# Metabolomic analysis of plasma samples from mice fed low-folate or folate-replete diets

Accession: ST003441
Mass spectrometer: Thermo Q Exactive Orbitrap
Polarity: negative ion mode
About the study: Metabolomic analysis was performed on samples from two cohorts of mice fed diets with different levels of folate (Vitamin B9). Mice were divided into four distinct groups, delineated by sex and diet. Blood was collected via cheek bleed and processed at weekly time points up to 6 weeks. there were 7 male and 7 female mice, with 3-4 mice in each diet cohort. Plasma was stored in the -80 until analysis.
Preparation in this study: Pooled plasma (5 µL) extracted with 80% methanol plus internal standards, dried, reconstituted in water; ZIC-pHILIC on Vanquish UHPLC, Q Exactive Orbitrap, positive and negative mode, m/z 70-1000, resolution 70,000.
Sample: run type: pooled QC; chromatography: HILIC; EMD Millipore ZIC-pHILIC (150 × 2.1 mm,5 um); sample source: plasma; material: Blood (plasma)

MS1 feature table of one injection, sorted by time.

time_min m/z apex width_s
6.34 312.973 1.9e4 103
6.34 123.045 1.9e4 53
6.34 212.076 1.6e4 60
6.34 155.035 1.4e4 11
6.36 134.050 7.6e4 12
6.36 361.968 4.2e4 18
6.36 303.998 3.9e4 14
6.36 381.976 3.5e4 18
6.36 300.987 2.1e4 13
6.36 225.934 1.6e4 13
6.36 186.078 1.5e4 20
6.38 319.078 6.9e4 12
6.38 324.006 5.3e4 17
6.38 399.987 5.3e4 13
6.38 354.108 4.4e4 11
6.38 299.069 3.8e4 12
6.38 190.010 2.5e4 13
6.38 365.146 1.9e4 14
6.38 151.077 1.7e4 61
6.38 131.010 1.5e4 5
6.38 110.073 1.5e4 10
6.38 210.078 1.5e4 19
6.40 265.058 1.1e5 18
6.40 374.117 7.8e4 13
6.40 241.039 5.9e4 17
6.40 303.001 5.4e4 16
6.40 325.092 5.4e4 12
6.40 331.030 4.9e4 20
6.40 150.018 4.7e4 17
6.40 281.032 3.9e4 16
6.40 415.175 3.7e4 19
6.40 142.067 3.4e4 16
6.40 380.131 3.1e4 11
6.40 412.075 2.9e4 60
6.40 406.001 2.2e4 7
6.40 175.062 2.2e4 24
6.40 308.015 2.1e4 13
6.40 271.120 1.9e4 46
6.40 204.080 1.7e4 7
6.40 227.129 1.7e4 40
6.40 219.165 1.7e4 12
6.40 305.083 1.6e4 8
6.40 156.054 1.5e4 10
6.42 139.052 1.1e5 16
6.42 116.051 8.3e4 17
6.42 455.026 5.8e4 20
6.42 323.009 5.0e4 18
6.42 437.016 4.7e4 18
6.42 162.078 4.3e4 14
6.42 359.133 4.2e4 20
6.42 414.109 3.6e4 20
6.42 484.994 3.1e4 16
6.42 489.068 2.4e4 139
6.42 99.020 1.9e4 16
6.44 330.020 1.9e4 12
6.44 330.998 1.8e4 23
6.44 451.137 1.7e4 7
6.44 562.973 1.6e4 14
6.46 429.156 1.1e5 13
6.46 392.127 7.1e4 18
6.46 140.987 6.7e4 12
6.46 371.022 2.0e4 16
6.46 207.103 1.9e4 26
6.46 159.093 1.7e4 5
6.48 408.091 2.8e4 19
6.48 347.004 2.2e4 16
6.48 93.002 1.5e4 24
6.50 303.766 2.9e4 47
6.50 210.114 2.1e4 70
6.50 224.878 2.1e4 96
6.50 200.952 1.7e4 19
6.50 138.988 1.6e4 28
6.50 327.109 1.6e4 28
6.50 150.057 1.5e4 14
6.52 468.144 2.3e4 41
6.52 154.051 1.7e4 62
6.52 371.067 1.6e4 7
6.54 198.866 5.6e4 214
6.54 201.114 2.8e4 31
6.54 166.023 1.7e4 31
6.54 402.888 1.7e4 16
6.54 169.062 1.5e4 19
6.56 310.130 6.0e4 114
6.58 182.013 1.7e4 7
6.60 297.154 1.8e4 16
6.60 300.911 1.5e4 28
6.60 131.072 1.5e4 25
6.62 495.120 6.1e4 24
6.62 127.052 2.7e4 132
6.62 311.114 2.4e4 185
6.62 413.880 1.9e4 13
6.62 212.094 1.8e4 8
6.62 288.059 1.7e4 25
6.62 247.138 1.6e4 13
6.62 172.951 1.6e4 14
6.62 414.847 1.6e4 16
6.62 309.102 1.5e4 17
6.64 208.098 2.6e4 314
6.64 534.810 2.0e4 53
6.64 436.830 1.5e4 11
